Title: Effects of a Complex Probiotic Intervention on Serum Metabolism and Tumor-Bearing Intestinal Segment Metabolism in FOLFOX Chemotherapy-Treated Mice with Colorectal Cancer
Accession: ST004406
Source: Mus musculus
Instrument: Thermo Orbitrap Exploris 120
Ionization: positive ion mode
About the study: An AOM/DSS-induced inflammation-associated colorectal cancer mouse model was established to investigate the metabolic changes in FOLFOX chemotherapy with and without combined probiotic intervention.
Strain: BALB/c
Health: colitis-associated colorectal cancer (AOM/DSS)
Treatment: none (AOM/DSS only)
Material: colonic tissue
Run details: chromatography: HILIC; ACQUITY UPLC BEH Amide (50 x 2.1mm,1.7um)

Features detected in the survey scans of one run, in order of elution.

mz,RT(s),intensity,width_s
246.152,31,1.6e6,4
398.290,31,1.6e6,7
298.274,31,6.9e5,3
335.221,31,6.5e5,6
280.263,31,3.9e5,3
351.174,31,3.5e5,4
272.233,31,3.3e5,3
257.149,31,2.6e5,3
256.165,31,2.5e5,3
163.123,31,2.3e5,5
113.046,31,2.1e5,9
352.248,31,2.1e5,3
155.081,31,2.0e5,3
209.165,31,1.9e5,5
113.071,31,1.9e5,17
446.363,31,1.5e5,3
125.107,31,1.3e5,7
296.158,31,1.3e5,4
581.239,31,1.4e6,7
319.227,31,7.4e5,4
327.201,31,6.2e5,3
462.950,31,5.6e5,3
178.972,31,5.1e5,4
478.924,31,3.5e5,3
149.071,31,3.1e5,9
229.154,31,3.0e5,3
401.230,31,2.6e5,3
365.157,31,2.4e5,3
478.197,31,2.3e5,3
372.259,31,2.2e5,3
400.307,31,2.2e5,7
110.071,31,1.8e5,8
438.322,31,1.6e5,3
108.055,32,1.0e6,9
250.956,32,8.1e5,4
234.982,32,7.3e5,4
401.283,32,4.5e5,7
301.216,32,4.2e5,4
162.998,32,3.1e5,3
364.187,32,3.1e5,5
334.197,32,2.8e5,3
266.930,32,2.6e5,3
409.183,32,2.6e5,4
371.228,32,2.5e5,3
405.217,32,2.5e5,3
337.085,32,2.4e5,3
446.976,32,2.4e5,3
194.945,32,2.0e5,3
135.044,32,1.9e5,8
310.274,32,1.8e5,3
416.285,32,1.6e5,3
296.099,32,1.6e5,3
223.057,32,1.3e5,3
116.143,32,1.2e5,8
111.055,33,2.2e6,9
716.567,33,1.9e6,3
201.123,33,9.2e5,3
310.140,33,4.7e5,3
232.136,33,3.6e5,3
231.134,33,3.2e5,5
286.176,33,2.1e5,5
124.024,33,2.1e5,9
368.181,33,2.1e5,3
362.174,33,1.9e5,3
152.070,33,1.6e5,8
97.040,33,1.6e5,5
393.208,33,1.3e5,4
88.112,33,1.7e6,9
330.202,33,1.4e6,3
426.321,33,7.9e5,2
438.285,33,7.8e5,3
360.257,33,5.4e5,4
117.102,33,5.2e5,3
410.254,33,3.4e5,3
183.061,33,3.0e5,11
85.076,33,3.0e5,4
175.144,33,2.7e5,3
414.321,33,2.5e5,3
550.341,33,2.5e5,4
70.029,33,2.4e5,5
415.209,33,2.1e5,3
440.301,33,1.9e5,3
127.086,33,1.4e5,6
372.274,33,1.4e5,7
878.569,34,2.2e6,2
914.662,34,1.6e6,2
880.582,34,1.6e6,2
165.051,34,1.4e6,11
840.588,34,8.4e5,3
181.028,34,8.3e5,11
292.132,34,6.8e5,3
140.002,34,6.1e5,11
246.145,34,5.6e5,4
148.080,34,4.0e5,3
130.159,34,3.2e5,17
104.992,34,3.0e5,11
199.999,34,2.6e5,12
167.048,34,1.9e5,9
155.118,34,1.5e5,11
788.557,35,2.3e6,3
850.668,35,2.2e6,3
884.614,35,2.1e6,3
848.655,35,1.8e6,3
814.572,35,1.8e6,2
88.066,35,1.6e6,3
800.557,35,1.5e6,2
87.842,35,1.3e6,2
804.590,35,1.3e6,3
846.638,35,1.2e6,3
802.573,35,1.2e6,2
844.620,35,1.2e6,3
260.160,35,8.6e5,5
88.178,35,7.4e5,3
824.611,35,2.3e6,3
764.558,35,2.3e6,3
90.290,35,1.7e6,3
92.845,35,1.5e6,3
221.113,35,1.5e6,3
88.401,35,1.2e6,3
872.555,35,1.2e6,3
92.958,35,1.1e6,3
520.332,35,1.1e6,3
92.510,35,1.1e6,3
93.182,35,6.0e5,3
92.621,35,5.7e5,3
93.069,35,5.6e5,3
86.285,35,5.1e5,3
874.568,35,4.9e5,3
92.286,35,4.6e5,3
738.542,36,2.0e6,3
828.550,36,2.0e6,3
846.540,36,1.8e6,3
83.170,36,1.6e6,3
83.394,36,1.4e6,3
762.541,36,1.4e6,3
844.525,36,1.4e6,3
822.597,36,1.3e6,3
85.399,36,1.2e6,3
83.618,36,8.0e5,3
83.506,36,7.1e5,3
842.661,36,7.0e5,4
83.282,36,7.0e5,3
85.511,36,4.7e5,4
88.510,36,4.5e5,3
83.730,36,4.1e5,5
154.086,36,4.0e5,3
173.092,36,3.8e5,5
80.503,37,2.0e6,3
740.556,37,1.1e6,5
86.729,37,8.0e5,5
80.615,37,7.3e5,4
195.644,37,6.0e5,3
90.291,37,4.8e5,4
90.402,37,3.1e5,3
345.213,37,2.8e5,4
800.613,37,1.8e6,4
722.511,37,1.3e6,4
91.056,37,1.1e6,3
212.237,37,9.7e5,3
87.624,37,8.1e5,5
784.486,37,7.8e5,3
338.260,37,7.2e5,2
76.075,37,4.9e5,3
87.736,37,4.1e5,4
88.062,37,3.9e5,3
728.557,38,2.1e6,9
824.554,38,1.9e6,5
716.558,38,1.5e6,6
730.572,38,9.5e5,9
85.395,38,9.3e5,9
778.533,38,8.9e5,4
826.564,38,7.5e5,3
788.521,38,7.3e5,5
85.507,38,4.5e5,5
204.105,38,3.0e5,4
85.843,38,2.3e5,4
85.283,38,1.4e5,5
81.619,39,2.2e6,2
184.073,39,1.1e6,11
82.957,39,9.2e5,7
84.733,39,8.4e5,5
276.268,39,5.7e5,2
189.644,39,4.7e5,5
82.733,39,4.2e5,5
83.068,39,4.0e5,7
85.171,39,3.6e5,6
608.383,39,2.9e5,5
85.059,39,2.2e5,5
700.526,39,2.3e6,6
81.731,39,2.0e6,2
368.352,39,1.9e6,3
84.062,39,8.5e5,5
168.113,39,8.5e5,5
414.336,39,7.4e5,3
346.310,39,5.7e5,2
762.503,39,5.6e5,5
82.281,39,5.4e5,5
771.066,39,5.3e5,5
84.947,39,4.5e5,5
84.173,39,4.2e5,5
